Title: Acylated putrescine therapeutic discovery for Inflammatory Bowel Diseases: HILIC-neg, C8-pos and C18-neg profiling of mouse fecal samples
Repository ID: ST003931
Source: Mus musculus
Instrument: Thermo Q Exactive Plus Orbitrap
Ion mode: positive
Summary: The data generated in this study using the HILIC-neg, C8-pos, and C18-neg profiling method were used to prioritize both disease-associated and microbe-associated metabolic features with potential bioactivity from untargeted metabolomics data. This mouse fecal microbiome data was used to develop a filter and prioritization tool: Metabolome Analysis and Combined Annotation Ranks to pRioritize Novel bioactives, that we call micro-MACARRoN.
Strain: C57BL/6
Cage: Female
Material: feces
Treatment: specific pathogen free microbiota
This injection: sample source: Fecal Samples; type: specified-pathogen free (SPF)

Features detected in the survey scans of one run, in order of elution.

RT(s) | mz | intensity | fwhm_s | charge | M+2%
230 | 313.216 | 9.0e5 | 3 | - | -
230 | 353.247 | 6.9e5 | 7 | - | -
230 | 552.326 | 6.1e5 | 3 | - | -
230 | 835.612 | 5.9e5 | 2 | - | -
230 | 376.282 | 5.7e5 | 3 | - | -
230 | 345.279 | 5.4e5 | 3 | - | -
230 | 454.316 | 5.2e5 | 3 | - | -
230 | 482.347 | 4.8e5 | 5 | - | -
230 | 463.353 | 3.8e5 | 3 | - | -
230 | 301.285 | 3.7e5 | 3 | - | -
230 | 803.565 | 3.6e5 | 3 | - | -
230 | 461.300 | 3.5e5 | 4 | - | -
230 | 421.295 | 3.4e5 | 3 | - | -
230 | 307.190 | 3.3e5 | 7 | - | -
230 | 525.271 | 3.0e5 | 4 | - | -
230 | 275.200 | 4.6e5 | 10 | - | -
230 | 237.185 | 3.7e5 | 17 | - | -
230 | 455.350 | 3.0e5 | 5 | - | -
231 | 277.216 | 1.3e6 | 6 | - | -
231 | 1062.681 | 5.4e5 | 3 | 2 | -
231 | 799.572 | 4.7e5 | 2 | 1 | -
231 | 858.536 | 3.8e5 | 3 | 2 | -
231 | 346.259 | 3.4e5 | 3 | - | -
231 | 551.322 | 1.8e6 | 3 | - | -
231 | 847.546 | 1.4e6 | 3 | 2 | -
231 | 704.478 | 1.4e6 | 3 | 1 | -
231 | 343.263 | 1.4e6 | 3 | 1 | -
231 | 834.609 | 1.4e6 | 2 | - | -
231 | 447.250 | 1.3e6 | 4 | 1 | -
231 | 617.430 | 9.3e5 | 3 | 1 | -
231 | 405.300 | 9.2e5 | 4 | - | -
231 | 493.247 | 8.9e5 | 5 | 1 | -
231 | 861.546 | 7.6e5 | 3 | 1 | -
231 | 468.332 | 7.2e5 | 3 | 1 | -
231 | 423.310 | 7.2e5 | 3 | - | -
231 | 645.362 | 6.4e5 | 11 | - | -
231 | 507.262 | 6.2e5 | 6 | - | -
231 | 319.242 | 5.1e5 | 3 | - | -
231 | 1051.689 | 4.9e5 | 3 | 2 | -
231 | 484.363 | 4.6e5 | 4 | - | -
231 | 901.534 | 4.5e5 | 3 | - | -
231 | 1040.699 | 4.1e5 | 3 | 2 | -
231 | 327.268 | 3.9e5 | 3 | - | -
231 | 383.771 | 3.8e5 | 3 | - | -
231 | 632.412 | 3.2e5 | 4 | 2 | -
231 | 387.289 | 3.2e5 | 3 | - | -
231 | 407.298 | 3.1e5 | 3 | - | -
231 | 440.337 | 1.6e6 | 6 | - | -
231 | 836.556 | 7.8e5 | 3 | 2 | -
231 | 748.504 | 6.2e5 | 3 | 1 | -
231 | 580.457 | 4.1e5 | 2 | 1 | -
231 | 374.755 | 3.9e5 | 2 | - | -
231 | 301.293 | 3.8e5 | 7 | - | -
231 | 455.315 | 3.5e5 | 9 | - | -
231 | 401.337 | 3.3e5 | 4 | - | -
231 | 365.316 | 3.3e5 | 6 | - | -
232 | 276.196 | 1.6e6 | 5 | - | -
232 | 555.310 | 1.4e6 | 3 | 1 | -
232 | 272.258 | 6.9e5 | 7 | - | -
232 | 313.237 | 5.7e5 | 16 | - | -
232 | 792.531 | 3.5e5 | 2 | - | -
232 | 417.336 | 3.1e5 | 6 | - | -
232 | 427.295 | 9.3e5 | 3 | 2 | -
232 | 405.283 | 8.0e5 | 3 | 2 | -
232 | 383.268 | 5.9e5 | 3 | 1 | -
232 | 223.169 | 4.4e5 | 12 | - | -
232 | 449.308 | 3.7e5 | 3 | 2 | -
232 | 1074.589 | 3.6e5 | 3 | 1 | -
232 | 473.325 | 3.6e5 | 18 | - | -
232 | 433.282 | 1.0e6 | 6 | - | -
232 | 272.222 | 1.0e6 | 3 | - | -
232 | 315.253 | 8.3e5 | 5 | - | -
232 | 332.290 | 8.2e5 | 3 | 1 | -
232 | 305.211 | 6.0e5 | 3 | - | -
232 | 441.338 | 5.5e5 | 7 | - | -
232 | 367.209 | 5.3e5 | 5 | - | -
232 | 643.402 | 4.3e5 | 4 | 2 | -
232 | 409.256 | 3.6e5 | 8 | - | -
232 | 769.475 | 3.6e5 | 1 | - | -
232 | 243.195 | 9.1e5 | 3 | - | -
232 | 825.547 | 8.0e5 | 3 | 1 | -
232 | 499.265 | 5.2e5 | 12 | - | -
232 | 918.495 | 3.6e5 | 2 | - | -
232 | 345.204 | 3.5e5 | 3 | - | -
232 | 290.269 | 3.4e5 | 2 | - | -
233 | 254.211 | 1.5e6 | 3 | 1 | -
233 | 563.322 | 1.3e6 | 6 | 1 | -
233 | 603.315 | 6.6e5 | 7 | - | -
233 | 579.317 | 5.9e5 | 3 | - | -
233 | 531.330 | 3.4e5 | 13 | - | -
233 | 644.359 | 1.4e6 | 13 | - | -
233 | 359.258 | 7.6e5 | 3 | 1 | -
233 | 341.247 | 6.3e5 | 3 | 1 | -
233 | 321.206 | 3.5e5 | 3 | - | -
233 | 724.389 | 3.5e5 | 3 | - | -
233 | 821.553 | 1.6e6 | 5 | 1 | 28
233 | 411.250 | 8.2e5 | 4 | - | -
233 | 819.538 | 4.8e5 | 5 | - | -
233 | 561.235 | 3.1e5 | 5 | - | -
233 | 256.227 | 1.8e6 | 4 | 1 | -
